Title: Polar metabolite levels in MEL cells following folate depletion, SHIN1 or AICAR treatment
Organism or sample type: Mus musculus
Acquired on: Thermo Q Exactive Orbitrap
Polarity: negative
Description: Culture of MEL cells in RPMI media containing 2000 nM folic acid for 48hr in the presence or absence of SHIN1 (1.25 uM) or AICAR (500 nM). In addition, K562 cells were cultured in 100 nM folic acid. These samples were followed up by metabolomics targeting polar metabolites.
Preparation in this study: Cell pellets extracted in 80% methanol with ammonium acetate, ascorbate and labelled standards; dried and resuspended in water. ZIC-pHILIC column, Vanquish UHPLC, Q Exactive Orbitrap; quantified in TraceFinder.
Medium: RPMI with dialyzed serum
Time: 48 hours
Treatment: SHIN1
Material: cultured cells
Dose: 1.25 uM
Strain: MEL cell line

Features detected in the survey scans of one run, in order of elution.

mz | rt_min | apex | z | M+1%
272.077 | 2.26 | 6.3e5 | - | -
483.116 | 2.26 | 5.0e5 | 1 | 15
244.046 | 2.26 | 4.5e5 | - | -
183.030 | 2.26 | 4.5e5 | - | -
319.067 | 2.26 | 3.3e5 | - | -
199.024 | 2.26 | 3.3e5 | - | -
262.578 | 2.26 | 3.3e5 | - | -
421.079 | 2.26 | 3.1e5 | - | -
254.697 | 2.26 | 3.1e5 | 3 | 30
247.046 | 2.26 | 2.9e5 | - | -
404.087 | 2.26 | 2.7e5 | - | -
265.046 | 2.26 | 2.1e5 | - | -
452.109 | 2.26 | 2.1e5 | - | -
242.067 | 2.26 | 2.1e5 | - | -
254.067 | 2.26 | 1.9e5 | - | -
376.088 | 2.26 | 1.8e5 | - | -
211.036 | 2.26 | 1.8e5 | - | -
274.056 | 2.26 | 1.8e5 | - | -
224.056 | 2.26 | 1.8e5 | - | -
263.077 | 2.26 | 1.7e5 | - | -
344.062 | 2.26 | 1.7e5 | - | -
439.099 | 2.26 | 1.6e5 | - | -
271.045 | 2.26 | 1.5e5 | - | -
183.102 | 2.26 | 1.5e5 | - | -
155.035 | 2.26 | 1.5e5 | - | -
157.087 | 2.26 | 1.5e5 | - | -
223.036 | 2.26 | 1.4e5 | - | -
482.120 | 2.26 | 1.3e5 | - | -
300.072 | 2.26 | 1.3e5 | - | -
243.050 | 2.26 | 1.2e5 | - | -
297.072 | 2.26 | 1.2e5 | - | -
386.073 | 2.26 | 1.1e5 | - | -
398.073 | 2.26 | 1.1e5 | - | -
378.241 | 2.26 | 1.0e5 | - | -
215.092 | 2.26 | 1.0e5 | - | -
207.012 | 2.26 | 1.0e5 | - | -
307.067 | 2.26 | 9.5e4 | - | -
181.062 | 2.26 | 9.3e4 | - | -
312.072 | 2.26 | 9.0e4 | - | -
213.040 | 2.26 | 7.8e4 | - | -
284.077 | 2.26 | 7.6e4 | - | -
201.077 | 2.26 | 7.3e4 | - | -
197.009 | 2.26 | 7.2e4 | - | -
225.040 | 2.26 | 6.9e4 | - | -
420.083 | 2.26 | 6.9e4 | - | -
185.082 | 2.26 | 6.1e4 | - | -
222.040 | 2.26 | 6.0e4 | - | -
342.047 | 2.26 | 5.9e4 | - | -
218.030 | 2.26 | 5.8e4 | - | -
253.046 | 2.26 | 5.7e4 | - | -
353.063 | 2.26 | 5.7e4 | - | -
226.035 | 2.29 | 6.1e5 | - | -
323.107 | 2.29 | 5.1e5 | - | -
298.056 | 2.29 | 4.9e5 | - | -
241.144 | 2.29 | 3.5e5 | - | -
151.999 | 2.29 | 2.3e5 | - | -
87.045 | 2.29 | 1.9e5 | - | -
289.119 | 2.29 | 1.9e5 | - | -
320.062 | 2.29 | 1.6e5 | - | -
414.068 | 2.29 | 1.4e5 | - | -
139.040 | 2.29 | 8.6e4 | - | -
409.099 | 2.29 | 8.4e4 | - | -
192.030 | 2.29 | 7.8e4 | - | -
344.035 | 2.29 | 7.7e4 | - | -
208.061 | 2.29 | 7.5e4 | - | -
213.077 | 2.29 | 7.4e4 | - | -
234.061 | 2.31 | 8.1e5 | - | -
360.057 | 2.31 | 2.7e5 | - | -
145.014 | 2.34 | 8.3e5 | 1 | 6
329.051 | 2.34 | 5.5e5 | 1 | 15
152.035 | 2.34 | 2.4e5 | - | -
183.041 | 2.34 | 1.1e5 | - | -
363.074 | 2.34 | 8.5e4 | - | -
90.971 | 2.34 | 7.8e4 | - | -
94.993 | 2.34 | 7.5e4 | - | -
194.045 | 2.34 | 7.1e4 | - | -
248.113 | 2.34 | 6.2e4 | - | -
124.040 | 2.36 | 2.2e5 | - | -
128.011 | 2.36 | 2.0e5 | - | -
154.051 | 2.36 | 1.3e5 | - | -
164.035 | 2.36 | 9.8e4 | - | -
240.015 | 2.36 | 6.8e4 | - | -
303.035 | 2.38 | 7.3e5 | 1 | 13
215.019 | 2.38 | 3.6e5 | - | -
271.009 | 2.38 | 9.8e4 | - | -
331.078 | 2.38 | 7.2e4 | - | -
316.031 | 2.41 | 1.5e5 | - | -
93.034 | 2.41 | 6.4e4 | - | -
257.030 | 2.43 | 2.1e5 | - | -
108.009 | 2.43 | 1.2e5 | - | -
329.062 | 2.43 | 1.1e5 | - | -
447.095 | 2.43 | 1.1e5 | - | -
130.998 | 2.46 | 5.8e5 | - | -
293.051 | 2.46 | 5.6e5 | 1 | 11
213.963 | 2.46 | 4.9e5 | - | -
212.056 | 2.46 | 4.8e5 | 1 | 11
193.025 | 2.46 | 4.3e5 | 1 | 11
129.055 | 2.46 | 2.7e5 | - | -
273.025 | 2.46 | 2.5e5 | - | -
169.014 | 2.46 | 2.5e5 | - | -
217.035 | 2.46 | 2.2e5 | - | -
121.040 | 2.46 | 1.5e5 | - | -
185.045 | 2.46 | 9.6e4 | - | -
232.924 | 2.46 | 9.2e4 | - | -
153.019 | 2.46 | 8.8e4 | - | -
203.002 | 2.46 | 5.7e4 | - | -
342.083 | 2.46 | 5.6e4 | - | -
112.985 | 2.46 | 5.5e4 | - | -
185.009 | 2.48 | 3.8e5 | 1 | 10
263.040 | 2.48 | 1.1e5 | - | -
194.009 | 2.48 | 6.3e4 | - | -
199.007 | 2.48 | 5.6e4 | - | -
302.051 | 2.50 | 3.7e5 | 1 | 15
326.051 | 2.50 | 2.1e5 | - | -
170.009 | 2.50 | 1.3e5 | - | -
146.062 | 2.50 | 6.1e4 | - | -
167.046 | 2.53 | 4.8e5 | 1 | 14
115.003 | 2.53 | 4.0e5 | - | -
139.051 | 2.53 | 3.4e5 | - | -
273.061 | 2.53 | 3.4e5 | 1 | 14
173.056 | 2.53 | 2.8e5 | - | -
317.051 | 2.53 | 2.8e5 | - | -
197.056 | 2.53 | 2.7e5 | - | -
451.089 | 2.53 | 1.7e5 | - | -
226.108 | 2.53 | 9.8e4 | - | -
381.067 | 2.53 | 7.6e4 | - | -
301.020 | 2.53 | 7.3e4 | - | -
149.001 | 2.55 | 6.5e5 | - | -
196.061 | 2.55 | 1.7e5 | - | -
135.056 | 2.55 | 1.5e5 | - | -
146.046 | 2.55 | 1.5e5 | - | -
176.071 | 2.55 | 8.3e4 | - | -
194.906 | 2.55 | 6.4e4 | - | -
151.040 | 2.58 | 5.2e5 | - | -
123.020 | 2.58 | 1.2e5 | - | -
166.038 | 2.58 | 8.8e4 | - | -
179.011 | 2.58 | 6.0e4 | - | -
187.024 | 2.60 | 7.4e5 | 1 | 8
171.012 | 2.60 | 7.1e5 | 1 | 6
143.035 | 2.60 | 6.4e5 | - | -
227.031 | 2.60 | 1.4e5 | - | -
231.014 | 2.60 | 1.2e5 | - | -
136.016 | 2.60 | 1.2e5 | - | -
390.068 | 2.60 | 1.2e5 | - | -
409.079 | 2.60 | 5.7e4 | - | -
213.004 | 2.63 | 9.1e5 | 1 | 9
232.046 | 2.63 | 6.0e5 | 1 | 9
113.024 | 2.63 | 2.7e5 | - | -
261.025 | 2.63 | 1.6e5 | - | -
244.082 | 2.63 | 1.1e5 | - | -
251.030 | 2.63 | 1.0e5 | - | -
109.029 | 2.63 | 9.2e4 | - | -
356.062 | 2.63 | 8.7e4 | - | -
259.009 | 2.63 | 8.6e4 | - | -
112.988 | 2.63 | 6.3e4 | - | -
137.024 | 2.63 | 6.0e4 | - | -
258.920 | 2.63 | 5.9e4 | - | -
141.056 | 2.63 | 5.8e4 | - | -
247.045 | 2.65 | 4.2e5 | 1 | 13
310.041 | 2.65 | 1.7e5 | - | -
74.991 | 2.65 | 1.5e5 | - | -
173.045 | 2.65 | 1.0e5 | - | -
92.021 | 2.65 | 9.9e4 | - | -
295.041 | 2.65 | 5.6e4 | - | -
267.062 | 2.67 | 1.5e5 | - | -
283.022 | 2.67 | 8.7e4 | - | -
258.061 | 2.70 | 6.4e5 | 1 | 11
127.003 | 2.70 | 1.7e5 | - | -
184.061 | 2.70 | 1.5e5 | - | -
453.088 | 2.70 | 1.0e5 | - | -
198.077 | 2.70 | 8.4e4 | - | -
143.071 | 2.70 | 7.9e4 | - | -
167.035 | 2.70 | 6.3e4 | - | -
126.032 | 2.70 | 5.6e4 | - | -
345.046 | 2.72 | 6.4e5 | 1 | 10
112.040 | 2.72 | 2.5e5 | - | -
299.041 | 2.72 | 2.1e5 | - | -
323.062 | 2.72 | 9.1e4 | - | -
728.561 | 2.72 | 7.2e4 | - | -
112.988 | 2.72 | 5.9e4 | - | -
834.624 | 2.72 | 5.8e4 | - | -
156.030 | 2.75 | 8.4e5 | 1 | 8
330.046 | 2.75 | 3.8e5 | 1 | 13
301.056 | 2.75 | 3.0e5 | 1 | 14
406.099 | 2.75 | 2.3e5 | - | -
409.062 | 2.75 | 2.2e5 | - | -
227.019 | 2.75 | 1.6e5 | - | -
138.019 | 2.75 | 1.6e5 | - | -
74.025 | 2.75 | 1.6e5 | - | -
349.077 | 2.75 | 1.4e5 | - | -
255.062 | 2.75 | 1.2e5 | - | -
427.099 | 2.75 | 1.1e5 | - | -
280.046 | 2.75 | 9.6e4 | - | -
201.051 | 2.75 | 6.2e4 | - | -
225.051 | 2.75 | 5.8e4 | - | -
214.035 | 2.77 | 5.5e5 | 1 | 10
83.014 | 2.77 | 4.3e5 | - | -
346.041 | 2.77 | 3.9e5 | 1 | 14
154.998 | 2.77 | 2.8e5 | - | -
238.035 | 2.77 | 2.5e5 | - | -
